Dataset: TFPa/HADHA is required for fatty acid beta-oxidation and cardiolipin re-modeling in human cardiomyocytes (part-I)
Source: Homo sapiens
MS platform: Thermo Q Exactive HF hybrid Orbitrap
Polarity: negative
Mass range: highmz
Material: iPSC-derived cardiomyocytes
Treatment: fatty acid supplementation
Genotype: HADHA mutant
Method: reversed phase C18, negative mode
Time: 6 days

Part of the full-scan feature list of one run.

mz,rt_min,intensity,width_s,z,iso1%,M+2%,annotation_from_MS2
1521.1303,5.70,3.4e5,7,-,-,-,
1444.1127,5.70,3.1e5,3,1,91,45,
1544.1399,5.70,2.3e5,4,1,105,-,
1555.1463,5.70,2.3e5,5,1,45,18,
1472.1356,5.72,2.8e5,5,-,-,-,
1313.0864,5.72,3.8e5,4,1,88,39,
1591.2021,5.72,1.6e5,4,1,43,-,
1562.1530,5.74,1.1e6,5,1,102,54,
1529.1139,5.74,6.2e5,5,1,52,19,
1588.1693,5.74,3.7e5,5,1,94,66,
1524.1640,5.74,1.7e5,4,-,-,-,
1682.2332,5.74,1.6e5,3,1,107,72,
1496.1443,5.76,1.1e6,4,1,89,50,
1426.0620,5.76,4.1e5,6,1,94,-,
1522.1583,5.76,3.5e5,4,1,88,-,
1616.2207,5.76,2.9e5,4,1,99,55,
1486.1229,5.76,1.6e5,4,1,90,-,
1420.1131,5.77,3.2e5,3,1,90,46,
1499.1554,5.77,2.2e5,5,1,33,12,
1550.2082,5.77,2.1e5,4,1,106,51,
1289.8467,5.77,1.9e5,4,1,76,32,
1263.8311,5.79,2.0e6,4,1,72,31,
1226.0412,5.79,3.3e5,2,1,78,34,
1512.1387,5.79,2.7e5,3,1,94,71,
1446.1295,5.80,5.9e5,3,1,87,44,
1376.0481,5.80,3.0e5,3,1,84,39,
1424.0464,5.82,4.8e5,3,1,89,-,
1538.1519,5.82,3.8e5,3,1,103,51,
1473.1469,5.82,1.7e5,2,1,44,-,
1492.0782,5.82,1.7e5,3,1,68,-,
1402.0640,5.83,3.7e6,3,1,86,42,
1494.0869,5.83,2.6e5,3,1,85,-,
1252.0565,5.83,4.6e6,3,1,82,36,
1470.0896,5.83,1.2e6,3,1,84,43,
1320.0820,5.83,4.7e5,3,1,87,42,
1474.0601,5.84,5.5e5,3,1,89,52,
1452.0808,5.85,9.8e6,3,1,91,43,
1302.0717,5.85,5.8e6,2,1,87,40,
1520.1048,5.85,1.9e6,4,1,93,46,
1290.0717,5.85,2.1e5,2,1,80,35,
1544.1029,5.85,2.0e5,3,1,99,-,
1278.0711,5.85,4.6e5,2,1,79,36,
1524.0770,5.85,4.5e5,4,1,97,-,
1328.0874,5.85,2.2e5,3,1,92,57,
1490.0961,5.85,1.6e5,5,1,96,-,
1502.0957,5.87,1.2e7,4,1,96,52,
1428.0801,5.87,9.0e5,4,1,87,41,
1531.1201,5.87,5.5e5,3,-,-,-,
1526.0835,5.87,2.8e5,4,-,-,-,
1397.0828,5.87,1.8e5,4,1,97,51,
1528.1098,5.89,2.8e6,3,1,97,49,
1478.0962,5.89,4.8e6,4,1,94,45,C84H155N2O14P2-
1554.1206,5.89,3.3e5,3,1,98,49,
1507.1160,5.89,2.4e5,5,1,46,-,
1532.1222,5.89,1.6e5,3,-,-,-,
1550.0893,5.89,1.5e5,3,1,103,50,
1509.1756,5.89,1.1e6,3,1,98,57,
1562.1507,5.89,1.1e6,3,1,102,62,
1546.1199,5.89,6.8e5,4,1,94,48,
1456.0985,5.89,5.0e5,6,-,-,-,
1588.1677,5.89,4.6e5,3,1,102,58,
1496.1062,5.89,3.8e5,5,1,92,48,
1500.0762,5.89,2.7e5,4,1,83,-,
1535.1914,5.91,5.2e5,3,1,98,58,
1301.0878,5.91,1.9e5,3,-,-,-,
1591.1703,5.91,1.9e5,3,1,54,31,
1354.8654,5.91,1.8e5,4,-,-,-,
1457.1045,5.91,1.6e5,6,-,-,-,
1572.1359,5.91,1.5e5,4,1,107,58,
1485.1754,5.93,6.2e5,3,1,93,49,
1538.1508,5.93,5.5e5,4,1,99,50,
1523.1173,5.93,3.5e5,6,1,41,13,
1353.8622,5.93,2.1e5,4,-,-,-,
1629.2527,5.93,1.8e5,2,1,96,-,
1553.2016,5.93,2.6e5,3,1,89,51,
1606.1723,5.93,1.8e5,3,1,110,-,
1277.0881,5.93,1.6e5,2,-,-,-,
1632.2121,5.94,1.9e5,2,1,105,-,
1579.2366,5.94,2.5e5,3,1,88,49,
1513.1365,5.95,2.7e5,4,-,-,-,
1488.1367,5.96,5.5e5,4,1,90,53,
1512.1345,5.96,2.7e5,4,-,-,-,
1568.1867,5.96,2.7e5,3,1,93,38,
1585.1894,5.97,1.6e5,9,1,54,26,
1608.2167,5.97,5.6e5,3,1,98,54,
1514.1518,5.97,5.1e5,4,1,84,45,
1594.2031,5.98,3.2e5,3,1,97,46,
1541.1715,5.98,1.7e5,3,1,47,16,
1530.1487,6.00,2.9e5,2,1,99,49,
1657.2853,6.01,1.9e5,3,1,103,56,
1496.1070,6.01,2.1e5,3,1,94,-,
1579.2167,6.02,2.3e5,3,1,95,50,
1620.2158,6.03,7.6e5,5,1,102,53,
1564.1308,6.03,5.2e5,4,1,99,52,
1560.1776,6.03,2.0e5,4,-,-,-,
1556.1639,6.05,4.5e6,4,1,98,50,
1538.1173,6.05,2.4e6,4,1,98,48,
1634.2308,6.05,1.8e6,5,1,101,56,
1582.1779,6.05,7.8e5,5,1,98,54,
1319.0982,6.05,6.6e5,3,1,90,42,
1639.1647,6.06,2.3e5,6,-,-,-,
1638.1538,6.07,2.1e5,2,-,-,-,
1660.2464,6.07,3.0e5,4,1,98,58,
1646.2337,6.07,1.6e5,4,1,87,45,
1488.1012,6.08,6.4e5,3,1,90,-,
1510.0771,6.10,1.8e5,2,1,85,-,
1438.0865,6.10,5.6e5,3,1,90,42,
1460.0676,6.11,2.0e5,2,1,90,45,
1472.1069,6.12,6.9e5,2,1,93,44,
1284.0827,6.12,2.8e5,2,1,88,38,
1494.0865,6.12,2.5e5,2,1,89,-,
1486.0827,6.12,2.0e5,2,1,92,-,
1464.1017,6.13,6.5e5,2,1,91,45,
1566.1843,6.13,3.1e5,3,1,98,55,
1540.1671,6.13,2.3e5,6,1,105,104,
1522.1124,6.14,4.8e5,5,1,61,-,
1528.1117,6.14,3.0e5,6,1,90,62,
1506.1259,6.16,1.9e6,4,1,96,49,
1520.1015,6.16,7.5e5,6,1,96,-,
1514.1063,6.16,3.8e5,6,-,-,-,
1318.1027,6.17,2.4e6,4,1,88,41,
1498.1223,6.17,5.5e6,4,1,92,45,
1490.1172,6.17,4.3e6,4,1,90,46,
1310.0979,6.17,2.7e6,3,1,87,40,
1336.1067,6.17,1.6e5,3,1,86,42,
1512.0975,6.19,5.6e5,5,1,86,-,
1344.1183,6.19,1.9e5,3,1,102,47,
1335.8514,6.20,2.7e6,5,1,74,33,
1524.1363,6.20,1.6e6,3,1,89,44,
1395.8726,6.20,1.4e6,4,1,82,38,
1516.1302,6.20,7.3e5,4,1,95,46,
1532.1437,6.20,6.6e5,4,1,96,49,
1381.8566,6.20,4.1e5,5,1,79,37,
1309.8364,6.22,1.5e6,4,1,75,34,
1369.8573,6.22,7.0e5,4,1,76,-,
1371.8264,6.22,6.4e5,4,1,99,77,
1546.1185,6.22,3.6e5,3,1,90,60,
1398.8578,6.22,2.4e5,4,1,68,30,
1355.8415,6.22,2.4e5,4,1,75,40,
1554.1244,6.22,1.6e5,4,1,98,-,
1345.8127,6.23,4.5e5,3,1,75,65,
1559.1649,6.23,3.3e5,4,1,47,-,
1580.1382,6.31,2.9e5,4,1,101,62,
1550.1567,6.31,2.8e5,4,-,-,-,
1552.1676,6.31,1.5e5,4,1,36,-,
1558.1566,6.31,7.1e5,4,1,97,-,
1560.1641,6.32,3.9e5,4,1,41,15,
1551.1619,6.32,2.5e5,4,-,-,-,
1532.1430,6.33,1.8e6,3,1,98,53,
1506.1281,6.33,1.4e6,3,1,93,51,
1554.1224,6.33,6.0e5,4,1,102,59,
1524.1413,6.33,3.1e5,5,1,96,-,
1526.1898,6.34,2.2e5,3,-,-,-,
1528.1061,6.34,4.6e5,4,1,99,52,
1527.1955,6.35,1.9e5,4,1,34,-,
1500.1765,6.36,3.1e5,3,1,99,47,
1317.1196,6.36,6.5e5,3,1,92,41,
1592.2019,6.36,2.4e5,3,1,104,-,
1343.1350,6.36,2.2e5,3,1,90,45,
1267.1045,6.40,2.4e5,3,1,87,37,
1406.0971,6.43,1.7e5,3,1,88,38,
1293.1198,6.43,1.6e5,3,1,88,41,
1500.1380,6.43,1.5e5,5,1,90,-,
1432.1127,6.44,5.3e5,3,1,91,42,
1454.0942,6.44,3.2e5,3,1,91,51,
1510.1573,6.45,1.5e5,4,-,-,-,
1506.1234,6.46,1.6e5,5,1,90,-,
1458.1283,6.47,1.9e6,3,1,90,45,C82H159N2O14P2-
1480.1092,6.47,9.0e5,3,1,88,51,
1484.1410,6.47,3.7e5,4,-,-,-,
1485.1456,6.48,3.1e5,4,1,51,17,
1549.1385,6.48,6.6e5,3,1,52,20,
1508.1381,6.48,1.6e5,5,1,73,-,
1526.1537,6.49,1.6e6,3,1,96,50,
1548.1349,6.49,6.6e5,3,-,-,-,
1594.1781,6.50,5.7e5,3,1,101,54,
1616.1609,6.50,2.3e5,3,1,100,50,
1552.1655,6.50,2.1e5,3,1,99,49,
1556.2463,6.51,1.9e5,4,1,98,55,
1623.2391,6.52,1.5e5,2,1,157,-,
1609.2631,6.52,1.5e6,3,1,105,56,
1541.2371,6.52,1.2e6,3,1,98,51,
1691.2649,6.52,1.8e5,2,1,103,64,
1517.2366,6.54,2.0e5,4,1,83,39,
1766.3704,6.54,2.0e5,4,1,107,64,
1583.2490,6.54,1.9e5,2,1,92,51,
1684.3680,6.55,1.9e6,4,1,105,63,
1670.3524,6.55,9.5e5,4,1,112,64,
1752.3549,6.55,2.6e5,4,1,110,66,
1658.3532,6.58,1.3e6,4,1,109,64,
1644.3380,6.58,6.5e5,4,1,107,58,
1567.2522,6.58,4.4e5,6,1,103,57,
1634.3286,6.58,2.3e5,3,-,-,-,
1726.3405,6.58,1.8e5,4,1,108,66,
1740.3535,6.58,1.8e5,4,1,98,66,
1632.3379,6.60,3.1e5,3,1,98,-,
1618.3232,6.60,1.7e5,3,1,96,54,
1635.3166,6.60,1.9e5,4,1,76,47,
1576.1664,6.78,1.7e5,3,1,94,51,
1554.1858,6.78,2.3e5,3,-,-,-,
1555.1892,6.80,2.3e5,3,-,-,-,
1363.8835,6.80,1.5e5,4,1,86,41,
1562.1907,6.80,1.4e6,3,1,99,47,
1584.1713,6.80,8.1e5,4,1,99,-,
1591.2692,6.80,5.9e5,3,-,-,-,
1593.2713,6.80,1.7e5,4,1,50,88,
1590.2670,6.81,5.7e5,3,-,-,-,
1586.1778,6.81,4.5e5,4,1,38,18,
1592.2713,6.81,3.2e5,3,-,-,-,
1565.2476,6.81,2.6e5,2,1,60,29,
1374.1655,6.81,2.0e5,3,1,96,47,
1337.8686,6.83,1.6e6,4,1,79,35,
1397.8905,6.83,8.1e5,4,1,77,36,
1373.8449,6.83,5.7e5,4,1,79,62,
1400.8646,6.83,1.9e5,4,1,76,35,
1217.1366,6.83,1.9e5,4,1,121,-,
1383.8738,6.83,3.3e5,4,1,77,35,
1419.8728,6.85,1.7e5,4,1,85,38,
1465.8785,6.85,1.6e5,4,1,71,36,
1239.2822,7.04,3.9e5,3,1,80,61,
1264.3016,7.04,3.1e5,4,1,119,-,
1237.2832,7.04,2.5e5,3,1,117,-,
1247.3117,7.05,2.5e5,3,1,117,-,
1688.4027,7.23,3.9e5,3,1,108,64,
1674.3862,7.23,2.2e5,3,1,110,58,
1321.3306,7.49,3.0e5,3,1,127,-,
1311.3018,7.49,2.5e5,4,-,-,-,
1338.3202,7.49,4.5e5,3,1,124,-,
1313.3010,7.50,4.4e5,4,1,81,62,
1312.3025,7.50,3.3e5,4,-,-,-,
1412.3404,7.90,4.5e5,4,1,132,-,
1395.3498,7.90,1.6e5,4,1,135,-,
1387.3199,7.91,5.2e5,4,1,89,73,
1385.3208,7.91,3.0e5,4,1,126,-,
1369.9200,7.94,5.0e5,6,1,83,-,
1391.9017,7.94,1.8e5,5,-,-,-,
1371.9265,7.95,1.9e5,6,1,32,10,
1392.9051,7.95,1.5e5,5,-,-,-,
1468.9358,7.98,3.0e5,6,-,-,-,
1499.9162,8.00,2.0e5,3,1,99,-,
1395.9339,8.01,5.3e6,5,1,86,39,
1417.9164,8.01,1.8e6,4,1,86,43,
1475.8756,8.01,1.8e5,4,1,89,75,
1520.9704,8.03,3.2e5,1,-,-,-,
1502.8928,8.05,3.6e5,6,-,-,-,
1496.9601,8.05,2.4e5,5,-,-,-,
1421.9493,8.07,5.0e7,4,1,88,41,
1443.9305,8.07,9.6e6,4,1,91,43,
1472.9669,8.07,7.0e6,4,1,46,17,
1497.9788,8.07,2.2e6,4,1,92,47,
1493.9463,8.07,1.3e6,4,1,89,49,
1525.9342,8.07,9.4e5,3,1,79,50,
1519.9293,8.07,4.1e5,3,-,-,-,
1501.8899,8.07,4.0e5,4,-,-,-,
1511.9173,8.07,3.5e5,4,1,93,-,
1421.7419,8.07,3.3e5,4,1,72,42,
1423.1618,8.07,3.0e5,3,-,-,-,
1465.9115,8.07,2.8e5,4,-,-,-,
1506.9246,8.07,2.5e5,4,-,-,-,
1608.9424,8.07,1.9e5,3,-,-,-,
1441.4237,8.07,1.8e5,3,2,101,-,
1601.9207,8.07,1.8e5,4,-,-,-,
1520.9237,8.08,3.8e5,2,-,-,-,
1507.9283,8.08,2.0e5,4,1,47,-,
1425.9616,8.08,1.8e6,4,1,23,7,
1528.9119,8.08,4.1e5,4,1,72,-,
1422.1568,8.08,3.7e5,4,-,-,-,
1503.8857,8.08,3.4e5,4,-,-,-,
1459.9006,8.08,2.1e5,4,1,83,46,
1607.9397,8.08,2.0e5,4,-,-,-,
1602.9223,8.08,1.7e5,4,-,-,-,
1593.9205,8.08,1.6e5,4,-,-,-,
1513.9265,8.08,1.6e5,3,-,-,-,
1454.4312,8.10,1.6e5,3,-,-,-,
1530.9520,8.13,1.5e5,2,-,-,-,
1447.9645,8.14,1.6e8,4,1,89,42,
1470.9489,8.14,1.3e7,6,1,54,-,
1448.1784,8.14,1.2e6,4,1,83,-,
1447.7516,8.14,1.1e6,5,1,83,-,
1467.4403,8.14,7.0e5,4,-,-,-,
1447.6884,8.14,3.5e5,4,-,-,-,
1448.2396,8.14,3.5e5,4,2,266,-,
1485.9124,8.14,2.9e5,6,-,-,-,
1448.2994,8.14,2.0e5,4,-,-,-,
1433.9552,8.14,1.8e5,1,-,-,-,
1390.8942,8.14,1.6e5,2,-,-,-,
1459.4487,8.14,1.5e5,5,1,92,-,
1546.9391,8.15,8.2e5,5,1,42,-,
1447.6295,8.15,1.9e5,5,-,-,-,
1547.8956,8.15,3.9e5,4,1,127,98,
1469.9451,8.16,1.5e7,6,-,-,-,
1545.9291,8.16,8.8e5,5,-,-,-,
1466.9430,8.16,5.0e5,3,1,114,51,
1453.9774,8.16,4.5e5,5,-,-,-,
1450.1879,8.16,4.2e5,1,1,40,-,
1468.4426,8.16,3.8e5,5,1,25,28,
1486.9193,8.16,2.7e5,6,1,82,-,
1449.3036,8.16,1.6e5,3,-,-,-,
1219.1354,8.16,1.6e5,2,1,56,-,
1538.9422,8.17,3.7e5,6,1,51,-,
1459.9436,8.17,1.8e5,2,-,-,-,
1532.9397,8.18,2.7e5,4,1,90,-,
1627.9414,8.18,2.0e5,4,1,113,-,
1551.9471,8.19,9.6e5,6,1,96,-,
1537.9262,8.19,4.1e5,5,-,-,-,
1491.9308,8.19,2.5e5,5,1,90,-,
1547.9446,8.19,2.3e5,3,-,-,-,
1528.9031,8.19,3.0e5,5,1,85,-,
1411.9581,8.21,2.2e5,5,-,-,-,
1633.9584,8.21,1.9e5,3,1,94,-,
1553.9406,8.23,5.6e5,11,1,79,65,
1409.9507,8.23,4.2e5,5,1,79,-,
1571.9499,8.23,3.5e5,4,1,85,49,
1559.9604,8.23,2.0e5,4,-,-,-,
1473.9804,8.24,2.7e7,4,1,90,45,
1495.9615,8.24,6.6e6,5,1,91,49,
1577.9667,8.24,7.0e5,5,1,103,62,
1580.9447,8.24,4.2e5,5,-,-,-,
1564.9524,8.24,2.2e5,4,1,59,20,
1517.9438,8.24,2.2e5,5,1,94,85,
1659.9715,8.24,1.9e5,5,1,93,-,
1653.9516,8.24,1.5e5,4,1,96,55,
1473.7593,8.24,1.7e5,4,1,93,-,
1558.9553,8.25,2.1e5,5,-,-,-,
1474.2015,8.25,1.7e5,4,1,90,-,
1581.9450,8.25,3.0e5,5,-,-,-,
1563.9489,8.26,2.3e5,5,-,-,-,
1435.9657,8.28,1.5e6,5,1,89,40,
1470.3660,8.28,6.1e5,3,1,117,91,
1371.9331,8.28,4.4e5,6,1,81,42,
1469.3663,8.28,4.1e5,3,-,-,-,
1486.3554,8.28,3.9e5,3,1,143,-,
1457.9475,8.28,3.8e5,5,1,95,45,
1465.3332,8.28,1.7e5,3,-,-,-,
1463.3352,8.29,4.2e5,3,-,-,-,
1459.3369,8.29,2.9e5,3,1,136,-,
1462.3361,8.30,5.4e5,3,-,-,-,
1464.3346,8.30,3.1e5,4,-,-,-,
1491.3529,8.30,2.2e5,3,1,55,29,
1524.9949,8.35,1.6e5,6,-,-,-,
1397.9491,8.38,3.5e6,6,1,86,41,
1499.9955,8.38,3.2e6,6,1,91,45,
1419.9318,8.38,1.0e6,5,1,87,-,
1521.9795,8.38,8.6e5,5,1,93,49,
1461.9883,8.38,2.3e5,5,1,92,-,
1504.9084,8.39,3.2e5,4,-,-,-,
1423.9657,8.41,2.5e7,5,1,87,41,
1474.9822,8.41,6.3e6,6,1,50,-,
1445.9465,8.41,5.8e6,4,1,85,-,
1527.9483,8.41,6.0e5,3,1,94,-,
1503.9058,8.41,3.3e5,3,-,-,-,
1505.9040,8.41,2.4e5,4,1,58,31,
1467.9278,8.41,2.2e5,4,-,-,-,
1335.3441,8.41,2.2e5,3,1,127,-,
1513.9325,8.41,2.0e5,5,1,91,46,
1424.1735,8.41,1.9e5,4,1,66,36,
1508.9384,8.41,1.8e5,4,1,90,41,
1609.9563,8.41,1.7e5,3,1,84,-,
1423.7579,8.41,1.6e5,4,-,-,-,
1531.9214,8.42,2.8e5,5,-,-,-,
1530.9271,8.44,4.1e5,5,-,-,-,
1473.9744,8.45,7.7e6,10,-,-,-,
1487.9224,8.45,2.0e5,7,1,108,-,
1526.0089,8.45,2.0e5,5,1,105,-,
1449.7044,8.46,2.1e5,6,-,-,-,
1541.9510,8.46,1.9e5,8,-,-,-,
1551.9225,8.46,1.8e5,6,-,-,-,
1468.9520,8.47,3.0e5,6,2,144,-,
1449.9803,8.48,9.9e7,6,1,89,42,
1450.1944,8.48,6.5e5,5,1,92,35,
1470.4620,8.48,2.8e5,5,1,29,34,
1449.7663,8.50,6.7e5,6,1,82,41,
1451.1551,8.50,3.0e5,5,-,-,-,
1549.9562,8.50,3.0e5,7,-,-,-,
1550.9076,8.50,2.4e5,3,-,-,-,
1450.2563,8.50,2.2e5,6,2,254,-,
1493.9406,8.52,2.6e5,6,1,112,-,
1550.9228,8.52,1.7e5,2,-,-,-,
1471.9614,8.52,1.3e7,7,1,92,-,
1553.9664,8.52,9.6e5,7,1,111,55,
1547.9465,8.52,6.7e5,7,1,90,-,
1539.9450,8.52,3.5e5,7,1,96,-,
1529.9186,8.52,3.5e5,6,-,-,-,
1531.9139,8.52,3.3e5,3,1,52,43,
1534.9503,8.52,3.1e5,8,1,70,35,
1635.9658,8.52,2.3e5,2,1,90,-,
1629.9466,8.52,2.1e5,2,1,79,56,
1622.9564,8.52,1.9e5,3,-,-,-,
1475.9960,8.56,1.8e7,5,1,91,45,
1557.9381,8.56,3.4e5,7,1,57,-,
1411.9654,8.56,2.4e5,5,1,90,-,
1497.9772,8.57,4.8e6,5,-,-,-,
1499.9848,8.57,2.3e6,5,-,-,-,
1574.9699,8.57,2.4e5,5,1,60,-,
1498.9808,8.58,4.3e6,5,-,-,-,
1573.9676,8.58,2.4e5,5,-,-,-,
1565.9632,8.58,1.9e5,6,1,89,48,
1519.9580,8.58,1.8e5,6,1,88,-,
1579.9820,8.59,5.5e5,6,1,90,54,
1582.9600,8.59,3.1e5,6,1,86,40,
